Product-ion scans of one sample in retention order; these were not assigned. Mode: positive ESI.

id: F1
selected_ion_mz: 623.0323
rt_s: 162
masses: [245.9363, 287.9479, 289.9436, 290.9285, 291.9392, 331.9542, 333.9505, 351.9600, 353.9561, 393.9706, 395.9692, 413.9761, 415.9721, 455.9885, 457.9832, 475.9937, 477.9893, 478.9888, 540.0065, 541.0087, 558.0161, 623.0328]
heights: [4, 4, 6, 5, 4, 12, 4, 8, 4, 22, 4, 14, 14, 20, 6, 23, 38, 5, 100, 11, 35, 98]

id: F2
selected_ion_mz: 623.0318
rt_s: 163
masses: [287.9488, 289.9442, 290.9282, 291.9393, 331.9540, 351.9587, 353.9544, 373.9644, 393.9711, 395.9692, 413.9778, 415.9724, 455.9880, 457.9828, 475.9937, 477.9886, 478.9909, 540.0057, 541.0105, 558.0176, 559.0189, 623.0320]
heights: [4, 6, 5, 4, 13, 9, 5, 4, 21, 4, 13, 13, 20, 7, 24, 39, 6, 98, 12, 36, 4, 100]

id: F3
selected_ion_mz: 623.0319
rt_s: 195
masses: [287.9468, 289.9437, 290.9271, 291.9374, 329.9589, 331.9537, 333.9488, 351.9609, 353.9548, 373.9628, 393.9714, 395.9669, 413.9771, 415.9730, 455.9886, 457.9836, 475.9944, 477.9898, 478.9892, 540.0070, 541.0099, 558.0174, 559.0202, 623.0325]
heights: [5, 6, 4, 5, 4, 13, 4, 10, 5, 4, 23, 4, 15, 15, 19, 6, 22, 38, 5, 100, 13, 34, 5, 96]

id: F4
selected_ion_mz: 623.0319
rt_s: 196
masses: [269.9373, 287.9472, 289.9438, 291.9380, 311.9477, 329.9585, 331.9552, 333.9494, 351.9605, 353.9557, 393.9705, 395.9666, 413.9772, 415.9725, 455.9883, 457.9848, 475.9931, 477.9893, 478.9915, 540.0064, 541.0092, 558.0164, 559.0206, 623.0317]
heights: [4, 5, 7, 5, 4, 4, 10, 4, 8, 4, 21, 4, 15, 12, 18, 7, 25, 39, 4, 98, 11, 35, 4, 100]

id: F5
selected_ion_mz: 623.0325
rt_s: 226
masses: [269.9354, 287.9462, 289.9439, 290.9277, 329.9586, 331.9538, 333.9496, 351.9604, 353.9540, 373.9639, 393.9709, 395.9649, 413.9776, 415.9730, 455.9869, 457.9846, 475.9940, 477.9892, 478.9900, 540.0065, 541.0102, 558.0170, 559.0187, 623.0320]
heights: [4, 4, 5, 4, 4, 11, 5, 8, 4, 4, 21, 4, 15, 14, 20, 7, 22, 36, 4, 99, 11, 34, 4, 100]

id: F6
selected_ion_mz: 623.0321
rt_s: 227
masses: [125.9919, 269.9370, 287.9475, 289.9440, 290.9278, 291.9398, 329.9591, 331.9536, 333.9501, 351.9587, 352.9457, 353.9567, 373.9640, 391.9727, 393.9713, 395.9669, 413.9769, 415.9725, 455.9881, 457.9829, 475.9946, 477.9890, 478.9868, 540.0061, 541.0090, 558.0175, 623.0315]
heights: [4, 4, 5, 8, 5, 5, 6, 11, 5, 9, 4, 5, 5, 4, 24, 4, 14, 14, 18, 6, 23, 40, 5, 100, 12, 33, 96]

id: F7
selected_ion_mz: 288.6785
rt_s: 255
masses: [95.0624, 110.0722, 116.0719, 117.0732, 142.0522, 178.1331, 179.1357, 183.1467, 184.1520, 206.1270, 211.1483, 218.1281, 221.1511, 223.1561, 224.1572, 225.0058, 233.1451, 236.8815, 243.9235, 251.1492, 252.1496, 254.1635]
heights: [4, 88, 42, 3, 4, 27, 6, 3, 3, 6, 3, 3, 4, 100, 16, 3, 6, 3, 3, 53, 11, 3]

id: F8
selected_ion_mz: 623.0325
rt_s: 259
masses: [274.9337, 287.9480, 289.9424, 290.9288, 331.9539, 351.9585, 353.9550, 373.9645, 393.9707, 395.9675, 413.9762, 415.9730, 455.9878, 457.9830, 475.9944, 477.9890, 478.9872, 540.0064, 541.0093, 558.0170, 559.0177, 623.0317]
heights: [4, 5, 5, 4, 12, 9, 5, 5, 25, 4, 17, 16, 19, 7, 23, 42, 4, 98, 12, 33, 5, 100]

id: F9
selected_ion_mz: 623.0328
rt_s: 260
masses: [125.9913, 287.9472, 289.9431, 290.9282, 291.9371, 331.9535, 333.9489, 351.9614, 353.9552, 373.9653, 393.9710, 395.9671, 413.9772, 415.9719, 455.9886, 457.9840, 475.9934, 477.9897, 478.9880, 540.0065, 541.0088, 558.0175, 559.0203, 623.0321]
heights: [4, 5, 7, 5, 4, 13, 4, 7, 4, 5, 22, 4, 15, 14, 20, 7, 24, 38, 5, 100, 10, 36, 5, 96]

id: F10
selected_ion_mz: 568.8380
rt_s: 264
masses: [129.1019, 147.0746, 183.1556, 213.0894, 226.1163, 227.1123, 230.1139, 231.1174, 243.1286, 262.0957, 307.1675, 339.2012, 365.1696, 399.1790, 448.1746, 468.2395, 546.3446, 553.3186]
heights: [6, 3, 4, 14, 15, 5, 100, 7, 5, 3, 3, 11, 3, 3, 3, 10, 3, 3]

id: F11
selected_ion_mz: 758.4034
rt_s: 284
masses: [127.0903, 136.0627, 139.0489, 140.0706, 144.0705, 169.0954, 199.1143, 217.1394, 227.1049, 229.1195, 245.1138, 245.1325, 253.1341, 268.1644, 269.1705, 283.1015, 297.0493, 326.1733, 329.0288, 344.1844, 345.1820, 378.1741, 381.1348, 388.2392, 415.2291, 433.1842, 512.2905, 522.7224, 588.3070, 589.3022, 599.3474, 622.0342, 623.0294, 644.0134, 660.2395, 758.4106]
heights: [8, 14, 7, 5, 5, 7, 8, 7, 37, 14, 5, 6, 5, 15, 9, 5, 5, 13, 5, 100, 14, 5, 5, 7, 8, 6, 5, 6, 20, 10, 5, 9, 8, 7, 7, 7]

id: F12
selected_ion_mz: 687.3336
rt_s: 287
masses: [130.0671, 132.0894, 152.0607, 183.1515, 185.0923, 186.0886, 189.0892, 200.1390, 212.1073, 217.0830, 218.0803, 219.1171, 229.1561, 230.1558, 278.1548, 283.1157, 288.1131, 289.1364, 301.8875, 309.1528, 312.1184, 316.1375, 343.1983, 347.1974, 375.2034, 440.2576, 482.1072, 485.1698, 491.2316, 516.2030, 534.2193, 535.2233, 536.2233, 603.9221, 605.2552, 619.3036]
heights: [6, 7, 5, 12, 5, 8, 7, 6, 17, 20, 6, 6, 100, 10, 5, 5, 5, 6, 6, 6, 5, 6, 9, 6, 6, 18, 5, 6, 6, 6, 6, 9, 7, 7, 5, 6]

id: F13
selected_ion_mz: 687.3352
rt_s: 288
masses: [147.0791, 166.0877, 167.0819, 169.1040, 183.1504, 186.1255, 189.0877, 199.1065, 212.1041, 217.0801, 218.0907, 229.1535, 230.1574, 288.1155, 309.1396, 319.0943, 325.1917, 377.2140, 393.1788, 422.2406, 423.2166, 440.2496, 441.2534, 452.1852, 460.8650, 491.2705, 534.2222, 545.1074, 551.2469, 601.2788, 605.2406, 605.3096, 606.2730, 623.0364, 647.3185, 669.3297]
heights: [5, 5, 6, 4, 9, 8, 6, 7, 25, 12, 5, 100, 31, 9, 7, 4, 6, 7, 4, 4, 6, 18, 8, 5, 4, 5, 10, 4, 6, 7, 5, 6, 11, 4, 4, 4]

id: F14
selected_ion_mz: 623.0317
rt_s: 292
masses: [269.9379, 287.9486, 289.9428, 290.9262, 291.9376, 311.9491, 329.9578, 331.9543, 333.9471, 351.9602, 353.9565, 373.9636, 393.9710, 395.9674, 413.9767, 415.9726, 455.9881, 457.9815, 475.9935, 477.9887, 478.9832, 540.0059, 541.0093, 558.0170, 559.0198, 623.0312]
heights: [4, 4, 8, 5, 5, 4, 5, 11, 4, 8, 4, 4, 22, 4, 15, 14, 20, 6, 23, 41, 5, 100, 12, 36, 4, 89]

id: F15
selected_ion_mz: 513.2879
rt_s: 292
masses: [102.0698, 118.0836, 120.0796, 136.0652, 148.0624, 151.1202, 171.1481, 195.1125, 199.1489, 200.1430, 209.0908, 212.9496, 217.1337, 218.1355, 227.1032, 244.1306, 245.1142, 246.1221, 272.1681, 306.1188, 306.1434, 314.1877, 342.1816, 355.1688, 358.2130, 359.2106, 375.2384, 386.2089, 389.2099, 424.9864, 427.2676, 455.2648, 456.2677, 472.2888, 473.2988, 486.2709]
heights: [3, 6, 9, 6, 7, 4, 31, 11, 11, 3, 7, 4, 21, 6, 10, 4, 100, 12, 7, 4, 8, 5, 28, 6, 8, 6, 8, 4, 4, 3, 12, 22, 18, 15, 11, 7]

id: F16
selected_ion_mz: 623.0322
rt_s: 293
masses: [125.9922, 287.9467, 289.9439, 291.9389, 311.9467, 329.9581, 331.9549, 333.9484, 349.9664, 351.9607, 353.9563, 373.9628, 393.9696, 413.9763, 415.9724, 455.9875, 457.9822, 475.9933, 477.9897, 478.9879, 540.0064, 541.0120, 558.0177, 559.0192, 623.0325]
heights: [5, 4, 9, 5, 4, 4, 13, 4, 4, 10, 5, 4, 23, 14, 15, 18, 5, 24, 38, 5, 100, 12, 35, 5, 98]

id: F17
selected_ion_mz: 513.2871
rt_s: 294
masses: [116.1227, 120.0820, 153.0639, 154.0951, 166.0845, 167.1193, 171.1482, 179.1176, 195.1114, 199.1440, 210.0975, 214.1198, 217.1357, 245.1155, 246.1246, 260.1399, 261.1484, 284.1289, 305.1620, 313.1813, 319.0449, 330.2284, 341.2158, 342.1820, 358.2057, 389.2111, 399.1913, 427.2756, 428.2761, 453.2206, 455.2641, 472.2881, 486.2726]
heights: [5, 18, 6, 5, 6, 6, 17, 6, 6, 7, 6, 6, 7, 100, 22, 5, 6, 10, 7, 5, 6, 6, 7, 22, 12, 8, 6, 18, 6, 6, 40, 8, 11]

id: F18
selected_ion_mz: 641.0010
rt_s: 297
masses: [257.1291, 423.0255, 453.2687, 482.1661, 596.2928, 602.0240, 603.0172]
heights: [55, 41, 42, 41, 51, 100, 84]

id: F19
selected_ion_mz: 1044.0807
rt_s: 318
masses: [144.0655, 245.1134, 246.1172, 272.1733, 274.0864, 314.0837, 348.0698, 373.1794, 399.2111, 408.4077, 455.2551, 455.2920, 461.2744, 472.2927, 486.2663, 583.1407, 583.3245, 584.3226, 609.3109, 643.9958, 682.4026, 764.4286, 765.6082, 789.7470, 807.0908, 827.4312, 828.4148, 843.6448, 848.3016, 865.4684, 884.8477, 926.4999, 927.5056, 960.9737, 1029.5297, 1032.6537]
heights: [5, 100, 25, 6, 6, 6, 6, 14, 4, 5, 5, 4, 4, 4, 7, 6, 15, 5, 5, 4, 5, 5, 5, 5, 6, 29, 13, 5, 4, 6, 4, 9, 4, 5, 4, 5]

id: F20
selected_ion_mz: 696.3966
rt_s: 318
masses: [148.0635, 155.1239, 163.0341, 171.0814, 183.1488, 186.1209, 195.1029, 199.1130, 200.1397, 209.0900, 212.1109, 228.1354, 229.1546, 244.1261, 245.1149, 246.1118, 246.1377, 261.1589, 306.1321, 343.1826, 356.1417, 382.1260, 455.2658, 456.2602, 472.2876, 486.2839, 533.9185, 535.3448, 537.2981, 555.3271, 561.8749, 583.3215, 584.3244, 622.0348, 638.3450, 684.2875]
heights: [8, 5, 5, 9, 5, 10, 5, 6, 52, 13, 5, 10, 11, 6, 100, 8, 7, 8, 7, 7, 7, 5, 12, 7, 13, 5, 5, 5, 7, 6, 5, 17, 8, 9, 12, 7]

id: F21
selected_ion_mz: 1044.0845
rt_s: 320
masses: [187.0546, 206.0511, 217.1248, 230.1129, 245.1151, 246.1147, 262.1554, 274.1035, 344.1777, 486.2508, 522.1596, 583.3215, 584.3287, 615.3466, 643.9966, 678.0117, 743.7528, 827.4273, 828.4438, 829.4332, 845.3280, 869.7423, 900.3759, 1002.1968, 1011.0786]
heights: [5, 8, 5, 7, 100, 6, 6, 7, 7, 9, 6, 17, 15, 6, 6, 5, 6, 22, 17, 9, 5, 5, 5, 6, 6]

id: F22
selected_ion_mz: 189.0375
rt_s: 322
masses: [120.0816, 133.0154, 149.0453, 151.0232, 167.0550, 169.0353, 170.0356, 171.0320]
heights: [3, 8, 3, 12, 24, 100, 10, 2]

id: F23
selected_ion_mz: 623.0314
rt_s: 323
masses: [125.9930, 269.9396, 287.9465, 289.9446, 290.9284, 291.9393, 329.9579, 331.9537, 333.9510, 351.9612, 353.9555, 393.9716, 395.9677, 413.9763, 415.9713, 455.9871, 457.9823, 475.9937, 477.9887, 478.9901, 540.0062, 541.0103, 558.0167, 559.0214, 623.0323]
heights: [4, 4, 4, 7, 4, 4, 4, 12, 5, 9, 6, 25, 4, 14, 14, 22, 8, 21, 39, 6, 100, 14, 37, 4, 88]

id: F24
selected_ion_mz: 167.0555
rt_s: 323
masses: [120.0814, 124.0876, 125.0874, 133.0166, 151.0260, 152.0254, 153.0239, 157.0005, 167.0557]
heights: [62, 32, 16, 42, 100, 31, 28, 31, 79]

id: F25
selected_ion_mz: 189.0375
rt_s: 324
masses: [133.0144, 136.9334, 151.0264, 154.9774, 167.0555, 168.0629, 169.0351, 170.0392]
heights: [9, 4, 17, 4, 11, 7, 100, 11]

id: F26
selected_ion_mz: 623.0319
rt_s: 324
masses: [269.9359, 287.9487, 289.9441, 291.9385, 311.9465, 329.9586, 331.9544, 333.9486, 351.9596, 353.9540, 393.9704, 413.9774, 414.9688, 415.9724, 455.9882, 457.9824, 475.9939, 476.9962, 477.9893, 478.9895, 540.0057, 541.0076, 558.0174, 559.0208, 623.0326]
heights: [5, 5, 8, 4, 4, 4, 11, 4, 10, 5, 27, 19, 4, 17, 19, 6, 27, 4, 42, 4, 100, 12, 35, 5, 97]

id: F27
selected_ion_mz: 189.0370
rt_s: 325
masses: [108.0565, 118.9691, 120.9636, 122.9824, 125.9653, 133.0163, 151.0223, 156.9946, 164.0232, 167.0557, 169.0356]
heights: [5, 6, 5, 5, 5, 10, 12, 4, 6, 15, 100]

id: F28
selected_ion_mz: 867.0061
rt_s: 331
masses: [167.0418, 167.1165, 184.1499, 185.1234, 186.0787, 204.0885, 213.0894, 229.1250, 229.1506, 245.0839, 245.1206, 274.0906, 279.1842, 314.0899, 314.1865, 332.1793, 342.1875, 376.2226, 473.2768, 474.2782, 496.3126, 533.9294, 572.3400, 585.1201, 638.3481, 718.2516, 740.1427, 825.3205, 847.3006, 863.2902]
heights: [8, 6, 6, 6, 7, 6, 8, 7, 8, 8, 8, 16, 6, 6, 7, 6, 8, 15, 100, 64, 11, 6, 7, 6, 10, 6, 6, 6, 7, 8]

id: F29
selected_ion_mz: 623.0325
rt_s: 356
masses: [125.9924, 269.9387, 287.9471, 289.9436, 290.9290, 291.9384, 329.9608, 331.9532, 333.9480, 349.9637, 351.9590, 353.9574, 373.9640, 393.9713, 411.9807, 413.9775, 415.9727, 455.9894, 457.9822, 475.9944, 477.9885, 478.9851, 540.0062, 541.0084, 558.0161, 559.0211, 623.0314]
heights: [4, 4, 5, 6, 3, 3, 5, 12, 4, 3, 10, 6, 4, 20, 4, 14, 14, 20, 5, 22, 35, 4, 100, 11, 29, 4, 87]

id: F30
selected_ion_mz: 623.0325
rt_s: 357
masses: [125.9918, 245.9379, 269.9365, 287.9469, 289.9428, 290.9276, 291.9391, 329.9573, 331.9528, 333.9507, 349.9643, 351.9605, 353.9552, 373.9636, 393.9700, 395.9691, 413.9777, 415.9720, 455.9873, 457.9837, 475.9923, 477.9891, 478.9935, 540.0060, 541.0067, 558.0162, 559.0195, 623.0319]
heights: [3, 3, 4, 4, 6, 4, 4, 4, 14, 4, 4, 9, 5, 3, 21, 3, 15, 14, 20, 7, 21, 38, 5, 100, 11, 30, 3, 89]

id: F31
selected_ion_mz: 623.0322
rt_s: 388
masses: [269.9371, 287.9473, 289.9416, 290.9277, 291.9409, 329.9579, 331.9540, 351.9610, 352.9438, 353.9557, 373.9628, 393.9707, 395.9669, 413.9756, 415.9721, 455.9868, 457.9838, 475.9925, 477.9884, 478.9883, 540.0058, 541.0084, 558.0163, 559.0185, 623.0316]
heights: [4, 5, 6, 4, 4, 5, 12, 9, 4, 5, 4, 22, 4, 14, 15, 19, 7, 20, 37, 5, 100, 12, 35, 5, 99]

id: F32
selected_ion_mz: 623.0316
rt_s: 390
masses: [125.9913, 269.9366, 287.9471, 289.9435, 290.9283, 291.9383, 311.9464, 329.9561, 331.9533, 333.9494, 351.9588, 352.9420, 353.9568, 373.9652, 393.9714, 395.9674, 413.9780, 415.9716, 455.9875, 457.9848, 475.9922, 477.9893, 478.9865, 540.0062, 541.0098, 558.0161, 559.0199, 623.0323]
heights: [5, 4, 4, 6, 4, 4, 3, 3, 10, 4, 7, 4, 6, 4, 19, 5, 13, 14, 19, 6, 22, 38, 5, 91, 11, 28, 5, 100]

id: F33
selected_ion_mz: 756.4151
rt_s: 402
masses: [129.1024, 159.0907, 176.0361, 183.0733, 187.1445, 189.0853, 199.1814, 200.1044, 201.1222, 202.1277, 216.0970, 219.0799, 229.0625, 229.1168, 243.1482, 244.0927, 246.0920, 247.0733, 248.0832, 264.1003, 274.0948, 284.1573, 286.1411, 311.1350, 315.1298, 357.1236, 357.1741, 375.1300, 426.1566, 472.1493, 473.1473, 490.1604, 491.1606, 575.2488, 585.2485, 603.2458]
heights: [26, 12, 100, 10, 14, 18, 15, 19, 38, 11, 12, 25, 21, 48, 15, 23, 11, 66, 16, 59, 14, 16, 25, 17, 21, 24, 15, 48, 13, 29, 18, 60, 21, 12, 10, 25]

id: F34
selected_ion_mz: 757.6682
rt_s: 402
masses: [129.1034, 148.0428, 159.0924, 161.0947, 176.0378, 183.0794, 187.1457, 199.1806, 200.1035, 201.1207, 219.0805, 227.1721, 229.0638, 229.1184, 244.0919, 247.0752, 264.1006, 284.1620, 286.1396, 298.1008, 315.1285, 340.1525, 347.1363, 357.1216, 357.1753, 375.1324, 385.2065, 426.1675, 472.1460, 473.1364, 490.1612, 491.1655, 523.3219, 575.2473, 587.2938, 603.2411]
heights: [17, 15, 12, 11, 100, 11, 16, 15, 28, 52, 33, 10, 17, 38, 25, 80, 49, 18, 16, 15, 20, 10, 13, 29, 18, 50, 13, 14, 24, 11, 85, 28, 14, 11, 11, 21]

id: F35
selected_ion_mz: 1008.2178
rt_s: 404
masses: [130.0696, 147.1127, 167.0331, 176.0376, 186.0719, 197.0424, 200.1010, 204.0896, 230.1139, 244.0931, 245.1142, 246.1183, 247.0727, 264.1022, 274.0937, 275.0943, 292.1065, 315.1302, 344.1828, 357.1201, 358.1379, 375.1348, 472.1488, 473.1359, 490.1586, 491.1628, 539.2496, 575.2592, 583.3253, 584.3206, 585.2073, 603.2423, 716.3315, 717.3236, 827.4243, 828.4226]
heights: [8, 7, 8, 10, 9, 10, 12, 8, 8, 11, 34, 10, 27, 16, 39, 7, 7, 11, 10, 10, 7, 28, 16, 10, 100, 15, 6, 13, 19, 10, 8, 46, 19, 7, 15, 8]

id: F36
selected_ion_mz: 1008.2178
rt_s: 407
masses: [159.0945, 176.0378, 200.0971, 204.0863, 226.0741, 244.0915, 245.1132, 247.0739, 264.0998, 274.0921, 292.1051, 347.1424, 357.1233, 366.1382, 375.1236, 376.1415, 472.1583, 473.1353, 474.1393, 490.1607, 491.1604, 492.1638, 495.1880, 575.2461, 576.2520, 583.3196, 585.2200, 603.2426, 604.2459, 605.2378, 716.3062, 716.3395, 717.3346, 828.4380, 986.8893, 1008.2054]
heights: [10, 12, 12, 14, 6, 7, 39, 17, 16, 32, 21, 9, 10, 6, 18, 6, 15, 12, 7, 100, 26, 8, 5, 16, 7, 8, 6, 45, 16, 6, 11, 12, 12, 6, 6, 21]

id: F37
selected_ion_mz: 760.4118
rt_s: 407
masses: [129.1018, 147.1123, 159.0900, 176.0370, 183.1113, 187.1431, 199.1806, 200.1037, 201.1230, 219.0815, 227.1742, 228.1687, 229.1193, 244.0902, 246.0957, 247.0740, 264.1005, 284.1573, 286.1412, 298.1033, 302.1725, 315.1280, 342.2011, 357.1212, 357.1810, 375.1340, 385.2075, 408.1525, 409.1444, 426.1594, 472.1487, 473.1396, 490.1617, 491.1596, 523.3256, 603.2437]
heights: [32, 17, 19, 100, 13, 13, 17, 22, 59, 43, 16, 17, 41, 36, 14, 99, 56, 37, 31, 18, 15, 22, 17, 19, 14, 50, 16, 15, 14, 14, 35, 21, 71, 34, 19, 28]

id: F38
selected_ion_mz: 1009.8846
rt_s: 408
masses: [129.1018, 159.0905, 186.0778, 200.1063, 204.0880, 212.0984, 219.0790, 245.1123, 247.0718, 248.0762, 264.1023, 274.0927, 275.0920, 292.1016, 293.1019, 315.1309, 344.1827, 357.1253, 375.1313, 473.1397, 474.1397, 490.1595, 491.1638, 492.1634, 495.1885, 557.2278, 575.2521, 583.3181, 603.2454, 604.2464, 605.2430, 657.2332, 716.3253, 827.4370, 1007.8827, 1008.2236]
heights: [7, 7, 10, 7, 24, 7, 13, 46, 26, 8, 18, 61, 8, 27, 7, 14, 12, 15, 20, 10, 6, 100, 16, 8, 13, 6, 17, 10, 43, 9, 7, 12, 18, 24, 13, 19]

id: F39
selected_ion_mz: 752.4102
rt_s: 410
masses: [129.1019, 147.1117, 148.0430, 176.0378, 187.1456, 199.1776, 200.1007, 201.1238, 219.0785, 227.1755, 228.1673, 229.1197, 244.0918, 246.0908, 247.0768, 264.1004, 284.1599, 286.1397, 293.1227, 311.1397, 315.1320, 347.1418, 357.1230, 357.1754, 375.1299, 408.1504, 409.1368, 472.1484, 473.1355, 490.1592, 491.1592, 523.3193, 575.2457, 585.2325, 603.2458, 604.2422]
heights: [35, 11, 13, 100, 16, 21, 27, 53, 20, 12, 15, 37, 35, 11, 59, 33, 25, 30, 11, 16, 19, 11, 28, 12, 33, 12, 11, 28, 22, 88, 15, 11, 12, 11, 15, 11]

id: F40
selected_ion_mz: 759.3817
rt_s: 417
masses: [129.1031, 147.1145, 148.0425, 159.0927, 176.0387, 177.0415, 187.1450, 199.1823, 200.1025, 201.1243, 219.0802, 227.1734, 229.1190, 244.0926, 246.0892, 247.0743, 248.0775, 264.0993, 284.1611, 286.1403, 302.1739, 311.1336, 315.1308, 342.2062, 357.1216, 357.1765, 375.1322, 426.1599, 472.1469, 473.1343, 490.1588, 491.1588, 523.3217, 575.2437, 603.2467, 604.2449]
heights: [40, 18, 13, 15, 100, 16, 15, 15, 30, 75, 32, 13, 34, 37, 14, 71, 16, 47, 24, 27, 13, 17, 29, 14, 32, 16, 22, 14, 37, 30, 90, 28, 18, 13, 28, 13]

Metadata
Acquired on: maXis
Run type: blank
Method: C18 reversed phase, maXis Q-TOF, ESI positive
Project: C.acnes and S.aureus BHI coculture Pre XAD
